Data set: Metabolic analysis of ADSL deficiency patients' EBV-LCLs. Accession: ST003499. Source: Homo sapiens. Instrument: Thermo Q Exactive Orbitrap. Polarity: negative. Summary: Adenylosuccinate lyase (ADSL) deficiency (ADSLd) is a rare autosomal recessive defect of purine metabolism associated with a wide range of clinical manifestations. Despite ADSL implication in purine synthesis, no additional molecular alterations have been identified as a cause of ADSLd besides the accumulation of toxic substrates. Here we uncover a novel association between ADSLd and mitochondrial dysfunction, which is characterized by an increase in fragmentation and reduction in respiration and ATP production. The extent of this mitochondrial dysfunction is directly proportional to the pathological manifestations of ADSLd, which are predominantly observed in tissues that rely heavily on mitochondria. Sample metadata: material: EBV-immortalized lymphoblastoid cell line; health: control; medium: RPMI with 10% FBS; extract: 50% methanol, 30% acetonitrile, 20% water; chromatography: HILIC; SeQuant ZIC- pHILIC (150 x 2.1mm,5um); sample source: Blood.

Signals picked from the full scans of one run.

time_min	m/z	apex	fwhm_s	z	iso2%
13.03	209.030	1.2e5	30	-	-
13.03	124.002	6.3e4	89	-	-
13.05	289.068	5.8e5	9	1	-
13.05	387.046	1.6e5	9	-	-
13.05	427.026	1.1e5	18	-	-
13.05	271.057	1.1e5	8	-	-
13.05	125.024	7.6e4	52	-	-
13.05	275.872	6.1e4	29	-	-
13.07	603.967	2.1e5	16	-	-
13.07	527.974	2.0e5	21	-	-
13.07	125.900	1.6e5	10	-	-
13.07	219.186	8.1e4	9	-	-
13.09	115.040	4.6e5	34	-	-
13.09	263.475	4.5e5	24	2	-
13.09	274.873	3.9e5	31	-	-
13.09	236.024	1.4e5	9	-	-
13.09	140.966	9.0e4	10	-	-
13.09	196.904	7.5e4	10	-	-
13.09	545.969	6.6e4	19	-	-
13.11	346.056	1.1e5	25	-	-
13.11	252.491	6.8e4	13	-	-
13.11	271.464	6.4e4	15	-	-
13.11	262.963	6.0e4	20	-	-
13.13	527.956	7.1e5	25	1	20
13.13	371.539	6.1e5	11	2	-
13.13	88.988	3.3e5	38	-	-
13.13	744.086	2.0e5	10	1	-
13.13	543.936	1.0e5	16	-	-
13.13	186.965	8.5e4	15	-	-
13.13	352.851	7.9e4	21	-	-
13.13	99.009	7.9e4	213	-	-
13.13	549.939	6.5e4	24	-	-
13.16	114.056	7.8e5	27	-	-
13.18	588.076	2.5e5	10	1	-
13.18	158.082	9.9e4	298	-	-
13.18	293.534	7.8e4	9	-	-
13.18	220.976	7.6e4	36	-	-
13.18	380.016	7.1e4	19	-	-
13.18	274.057	6.2e4	10	-	-
13.20	402.011	8.0e5	15	1	-
13.20	85.030	7.0e5	9	-	-
13.20	125.900	1.5e5	13	-	-
13.20	153.982	8.5e4	8	-	-
13.20	284.268	7.2e4	35	-	-
13.22	98.025	4.9e5	22	-	-
13.22	282.953	2.5e5	10	-	-
13.22	118.918	8.4e4	8	-	-
13.22	141.019	6.8e4	38	-	-
13.24	98.956	3.1e5	10	-	-
13.24	174.937	2.0e5	10	-	-
13.24	111.045	8.4e4	328	-	-
13.24	210.992	6.2e4	28	-	-
13.26	118.942	2.8e5	11	-	-
13.26	264.943	1.8e5	6	-	-
13.26	94.993	1.2e5	13	-	-
13.26	194.928	1.1e5	8	-	-
13.26	314.896	9.6e4	10	-	-
13.26	205.160	9.5e4	322	-	-
13.26	199.061	6.9e4	22	-	-
13.26	238.901	6.9e4	15	-	-
13.26	226.942	6.3e4	6	-	-
13.26	158.935	6.1e4	14	-	-
13.28	266.901	2.2e5	8	-	-
13.28	261.073	1.7e5	11	-	-
13.28	216.919	1.6e5	10	-	-
13.28	134.895	1.5e5	5	-	-
13.28	264.952	9.0e4	9	-	-
13.28	270.926	7.6e4	9	-	-
13.28	90.028	7.1e4	47	-	-
13.30	80.917	2.4e5	39	-	-
13.30	99.056	1.1e5	300	-	-
13.30	244.953	1.1e5	11	-	-
13.32	154.966	4.5e5	23	-	-
13.32	247.057	2.9e5	10	-	-
13.32	125.900	1.6e5	29	-	-
13.32	173.002	7.8e4	9	-	-
13.34	87.009	2.9e5	8	-	-
13.34	219.186	9.1e4	20	-	-
13.34	229.047	6.9e4	8	-	-
13.37	134.895	5.3e5	5	-	-
13.37	117.929	2.9e5	5	-	-
13.37	178.844	2.4e5	6	-	-
13.37	180.842	2.4e5	5	-	-
13.37	264.161	6.2e4	44	-	-
13.37	274.881	6.0e4	9	-	-
13.39	80.012	4.5e5	63	-	-
13.39	118.918	8.1e4	13	-	-
13.39	141.056	7.9e4	24	-	-
13.39	187.025	7.0e4	10	-	-
13.41	274.057	6.9e4	9	-	-
13.41	201.077	6.5e4	133	-	-
13.41	294.868	6.0e4	77	-	-
13.43	94.993	1.5e5	18	-	-
13.43	140.072	1.4e5	89	-	-
13.43	173.046	9.7e4	129	-	-
13.43	229.072	7.0e4	120	-	-
13.45	105.936	4.8e5	38	-	-
13.45	103.999	4.8e5	11	-	-
13.45	80.917	2.9e5	10	-	-
13.45	252.884	1.7e5	51	-	-
13.45	254.876	6.0e4	50	-	-
13.47	85.030	3.2e5	16	-	-
13.47	219.051	6.7e4	18	-	-
13.47	203.056	6.6e4	39	-	-
13.49	87.009	3.4e5	10	-	-
13.49	254.882	1.6e5	61	-	-
13.49	215.056	7.9e4	96	-	-
13.51	380.852	1.1e5	47	-	-
13.51	184.061	8.3e4	86	-	-
13.54	115.040	4.8e5	15	-	-
13.54	101.024	4.3e5	13	-	-
13.54	158.944	3.8e5	188	-	-
13.54	260.893	2.3e5	89	-	-
13.54	238.911	2.3e5	114	-	-
13.54	290.968	2.0e5	9	-	-
13.54	300.885	1.4e5	97	-	-
13.54	189.041	1.3e5	29	-	-
13.56	358.870	1.1e5	75	-	-
13.56	190.991	6.8e4	19	-	-
13.58	193.024	4.3e5	23	-	-
13.58	147.030	3.9e5	84	-	-
13.58	80.012	3.8e5	69	-	-
13.58	175.061	2.0e5	75	-	-
13.58	191.032	7.6e4	24	-	-
13.58	191.005	6.1e4	15	-	-
13.60	165.019	6.3e5	191	-	-
13.60	604.071	2.0e5	10	-	-
13.60	191.027	1.9e5	23	-	-
13.60	167.058	7.0e4	34	-	-
13.60	159.030	6.3e4	11	-	-
13.62	102.056	8.0e5	13	1	-
13.62	114.056	7.4e5	11	-	-
13.62	134.047	5.8e5	37	-	-
13.62	118.952	2.7e5	75	-	-
13.62	78.919	2.5e5	45	-	-
13.64	134.895	2.6e5	5	-	-
13.64	114.934	1.1e5	6	-	-
13.64	180.842	8.2e4	10	-	-
13.64	178.844	8.2e4	9	-	-
13.66	205.035	4.2e5	13	-	-
13.66	175.025	2.4e5	18	-	-
13.66	187.061	7.1e4	196	-	-
13.66	157.014	6.3e4	20	-	-
13.68	87.009	3.4e5	20	-	-
13.70	78.959	7.5e5	14	-	-
13.70	98.025	4.7e5	14	-	-
13.70	125.900	1.3e5	11	-	-
13.70	219.186	9.2e4	20	-	-
13.73	144.975	5.8e5	14	-	-
13.73	442.018	4.6e5	19	1	-
13.73	155.071	9.6e4	316	-	-
13.73	166.023	6.2e4	71	-	-
13.75	96.960	3.5e5	13	-	-
13.75	85.030	2.9e5	5	-	-
13.75	191.011	2.0e5	25	-	-
13.75	190.994	1.2e5	14	-	-
13.77	102.056	7.3e5	5	-	-
13.77	504.929	2.4e5	24	1	15
13.77	239.129	6.9e4	254	-	-
13.77	191.034	6.5e4	8	-	-
13.79	94.993	1.8e5	10	-	-
13.81	98.025	4.6e5	5	1	-
13.81	156.067	1.0e5	314	-	-
13.81	191.056	9.8e4	45	-	-
13.81	188.093	6.4e4	192	-	-
13.85	313.931	8.8e4	58	-	-
13.87	251.962	1.6e5	23	-	-
13.87	230.530	1.2e5	8	-	-
13.90	80.917	3.3e5	24	-	-
13.90	94.993	1.6e5	5	-	-
13.90	125.900	1.5e5	10	-	-
13.92	114.056	5.9e5	6	-	-
13.92	73.030	3.8e5	24	-	-
13.92	122.033	9.4e4	316	-	-
13.92	96.966	6.4e4	17	-	-
13.94	134.895	1.6e5	5	-	-
13.94	504.945	9.4e4	27	-	-
13.94	219.186	9.0e4	21	-	-
13.94	422.088	8.9e4	9	-	-
13.96	78.959	6.0e5	10	-	-
13.96	78.919	3.3e5	22	-	-
13.96	96.977	2.6e5	32	-	-
13.96	248.024	1.2e5	11	-	-
13.98	238.109	9.0e4	179	-	-
14.00	119.035	7.6e4	249	-	-
14.04	73.030	4.1e5	22	-	-
14.04	235.954	1.8e5	127	-	-
14.04	125.900	1.3e5	24	-	-
14.07	80.917	3.4e5	23	-	-
14.09	124.040	1.1e5	321	-	-
14.11	219.186	9.3e4	15	-	-
14.11	402.834	6.8e4	70	-	-
14.13	144.975	6.1e5	17	-	-
14.13	579.028	3.2e5	10	1	-
14.13	163.062	1.1e5	308	-	-
14.13	366.857	6.3e4	96	-	-
14.15	114.056	7.0e5	14	-	-
14.15	219.141	6.1e4	13	-	-
14.17	78.919	3.0e5	9	-	-
14.19	98.025	4.3e5	51	-	-
14.19	96.978	2.2e5	8	-	-
14.19	137.036	8.0e4	244	-	-
14.24	94.993	2.1e5	13	-	-
14.24	258.892	1.1e5	127	-	-
14.26	140.919	2.3e5	150	-	-
14.28	87.009	2.9e5	27	-	-
14.30	134.047	4.7e5	6	-	-
14.30	481.978	2.0e5	41	1	-
14.32	95.980	3.6e5	35	-	-
14.32	78.919	2.8e5	6	-	-
14.32	96.985	7.4e4	250	-	-
14.37	105.936	5.2e5	6	-	-
14.37	73.030	3.4e5	5	-	-
14.37	125.900	1.3e5	18	-	-
14.39	102.056	7.7e5	68	-	-
14.39	142.917	2.4e5	268	-	-
14.39	164.035	1.7e5	261	-	-
14.41	117.929	6.6e5	5	-	-
14.41	144.975	6.3e5	22	-	-
14.41	114.056	5.7e5	23	-	-
14.41	129.092	5.4e5	81	-	-
14.41	134.895	4.5e5	5	-	-
14.41	114.934	2.9e5	5	-	-
14.41	99.926	1.7e5	5	-	-
14.41	118.927	1.7e5	5	-	-
14.43	134.047	5.0e5	28	-	-
14.43	80.917	3.4e5	54	-	-
14.43	219.164	9.3e4	14	-	-
14.43	251.470	6.1e4	14	-	-
14.45	115.040	4.1e5	15	-	-
14.45	73.030	4.0e5	15	-	-
14.45	94.993	2.0e5	6	-	-
14.47	78.959	4.2e5	10	-	-
14.47	131.083	2.2e5	15	-	-
14.47	125.900	1.0e5	10	-	-
14.54	76.970	2.3e5	12	-	-
14.56	105.936	4.3e5	27	-	-
14.56	101.024	3.9e5	14	1	-
14.56	111.020	2.4e5	9	-	-
14.56	192.920	1.3e5	208	-	-
14.56	219.186	9.9e4	22	-	-
14.58	126.905	1.7e5	282	-	-
14.62	138.020	7.5e5	97	-	-
14.62	78.959	4.0e5	9	-	-
14.64	180.067	6.7e4	283	-	-
14.67	144.975	6.3e5	6	-	-
14.67	125.900	1.3e5	11	-	-
14.69	114.056	5.7e5	14	-	-
14.69	73.030	3.4e5	4	-	-
14.71	94.993	2.8e5	17	-	-
14.71	118.918	1.1e5	28	-	-
14.73	115.040	4.1e5	17	-	-
14.75	144.975	6.4e5	15	-	-
14.75	73.030	3.5e5	9	-	-
14.75	76.970	2.1e5	10	-	-
14.75	209.009	6.7e4	11	-	-
14.77	98.025	4.1e5	9	-	-
14.77	232.925	1.6e5	148	-	-
14.77	338.989	1.3e5	100	-	-
14.77	125.900	1.1e5	10	-	-
14.81	95.980	3.6e5	36	-	-
14.81	78.919	3.0e5	32	-	-
14.81	111.020	2.4e5	28	-	-
14.84	80.012	3.4e5	44	-	-
14.86	142.051	2.3e5	15	-	-
14.86	302.052	1.6e5	10	-	-
14.86	123.946	1.4e5	8	-	-
14.86	293.176	1.0e5	309	-	-
14.88	114.056	5.3e5	11	-	-
14.90	78.959	3.4e5	15	-	-
14.90	521.984	1.3e5	49	-	-
14.94	192.911	5.5e5	5	-	-
14.94	105.936	5.4e5	8	-	-
14.94	134.895	5.3e5	5	-	-
14.94	114.934	4.9e5	5	-	-
14.94	196.903	4.7e5	5	-	-
14.94	143.916	4.1e5	33	-	-
14.94	118.927	2.9e5	5	-	-
14.94	142.051	2.4e5	6	1	-
14.94	273.883	1.8e5	19	-	-
14.94	178.844	1.6e5	9	-	-
14.94	136.892	1.6e5	10	-	-
14.94	274.881	8.1e4	14	-	-
14.96	134.047	4.5e5	18	-	-
14.96	76.970	2.2e5	11	-	-
14.98	102.056	6.9e5	8	-	-
14.98	98.025	4.0e5	14	1	-
14.98	78.959	3.1e5	32	-	-
14.98	96.977	2.5e5	47	-	-
15.01	280.874	8.2e4	164	-	-
15.03	125.900	9.7e4	18	-	-
15.05	114.056	4.9e5	13	-	-
15.05	101.024	4.0e5	15	-	-
15.05	94.993	3.0e5	19	-	-
15.05	87.009	2.9e5	192	-	-
15.05	83.036	9.4e4	246	-	-
15.07	346.845	9.6e4	95	-	-
15.09	78.919	2.9e5	33	-	-
15.11	94.993	3.2e5	12	-	-
15.11	219.164	9.1e4	51	-	-
15.13	154.947	2.2e5	155	-	-
15.13	219.184	7.4e4	10	-	-
15.16	121.030	7.5e5	6	-	-
15.18	142.051	2.2e5	13	-	-
15.18	125.900	1.2e5	21	-	-
15.20	102.056	6.9e5	370	-	-
15.22	73.030	4.0e5	17	-	-
15.24	219.186	8.8e4	38	-	-
15.26	93.019	7.9e4	316	-	-
15.28	142.051	2.1e5	9	-	-
15.31	144.975	7.2e5	10	-	-
15.31	98.025	4.3e5	14	-	-
15.35	76.970	2.0e5	13	-	-
15.37	145.098	4.2e5	13	1	-
15.41	121.030	8.1e5	24	-	-
15.41	80.917	3.3e5	50	-	-
15.41	219.167	7.5e4	14	-	-
15.43	73.030	3.8e5	13	-	-
15.46	114.056	4.4e5	6	-	-
15.46	125.900	1.1e5	21	-	-
15.50	78.919	2.8e5	17	-	-
15.50	134.895	1.2e5	9	-	-
15.52	123.946	2.1e5	5	-	-
15.52	118.927	1.0e5	13	-	-
15.54	144.975	6.8e5	14	-	-
15.54	219.187	8.0e4	23	-	-
15.56	76.970	1.9e5	9	-	-
15.58	101.024	4.2e5	82	-	-
15.61	94.993	3.9e5	6	-	-
15.61	111.020	2.6e5	87	-	-
15.63	142.051	2.5e5	62	-	-
15.63	125.900	1.2e5	15	-	-
15.65	144.975	6.5e5	5	-	-
15.67	105.936	4.9e5	29	-	-
15.67	95.980	3.5e5	75	-	-
15.71	73.030	3.5e5	9	-	-
15.71	78.959	2.6e5	13	-	-
15.73	144.975	6.7e5	11	-	-
15.73	173.957	1.6e5	184	-	-
15.73	238.128	1.6e5	283	-	-
15.73	174.955	1.2e5	130	-	-
15.73	170.082	7.3e4	273	-	-
15.77	195.086	3.3e5	14	-	-
15.77	174.102	8.2e4	14	-	-
15.77	301.051	8.1e4	14	-	-
15.77	293.064	6.2e4	13	-	-
15.80	131.083	5.1e5	14	1	-
15.80	239.140	4.3e5	290	1	-
15.80	73.030	3.5e5	14	-	-
15.80	235.079	1.1e5	13	-	-
15.80	271.082	6.9e4	9	-	-
15.82	229.062	7.2e4	11	-	-
15.84	114.056	4.8e5	19	-	-
15.84	98.025	4.1e5	39	-	-
15.84	128.035	3.4e5	78	-	-
15.84	85.030	2.9e5	68	-	-
15.84	80.965	2.5e5	205	-	-
15.84	76.970	2.0e5	32	-	-
15.84	125.900	1.2e5	14	-	-
15.86	219.164	8.8e4	46	-	-
15.88	193.072	9.1e4	189	-	-
15.90	123.946	3.1e5	10	-	-
15.90	238.892	1.3e5	14	-	-
15.90	134.895	1.1e5	5	-	-
15.92	105.936	5.0e5	14	-	-
15.94	125.900	1.2e5	8	-	-
15.96	219.186	8.2e4	15	-	-
16.05	121.030	7.9e5	37	-	-
16.05	94.993	4.5e5	8	-	-
16.05	114.056	4.4e5	15	-	-
16.07	144.975	7.0e5	20	-	-
16.07	125.900	1.1e5	9	-	-
16.11	78.959	1.9e5	11	-	-
16.13	73.030	3.9e5	13	-	-
16.18	94.993	4.9e5	10	-	-
16.20	219.187	8.5e4	18	-	-
16.22	117.929	7.5e5	5	1	-
16.22	114.056	4.3e5	13	-	-
16.22	73.030	3.6e5	8	-	-
16.22	192.911	3.2e5	6	-	-
16.22	114.934	3.1e5	5	-	-
16.22	134.895	2.3e5	5	-	-
16.22	99.926	2.2e5	5	-	-
16.22	118.927	1.6e5	5	-	-
16.22	273.883	9.3e4	10	-	-
16.22	196.910	8.6e4	6	-	-
16.26	76.970	2.3e5	24	-	-
16.26	125.900	1.1e5	13	-	-
16.28	80.917	3.1e5	18	-	-
16.28	96.977	2.5e5	69	-	-
16.28	318.858	2.2e5	15	-	-
16.28	158.925	6.5e4	17	-	-
16.32	219.186	7.0e4	9	-	-
16.35	144.975	7.3e5	11	-	-
16.35	94.993	4.9e5	5	-	-
16.35	115.040	4.3e5	138	-	-
16.35	134.047	4.1e5	17	-	-
16.35	78.919	2.9e5	41	-	-
16.35	196.867	7.6e4	128	-	-
16.37	105.936	5.4e5	22	-	-
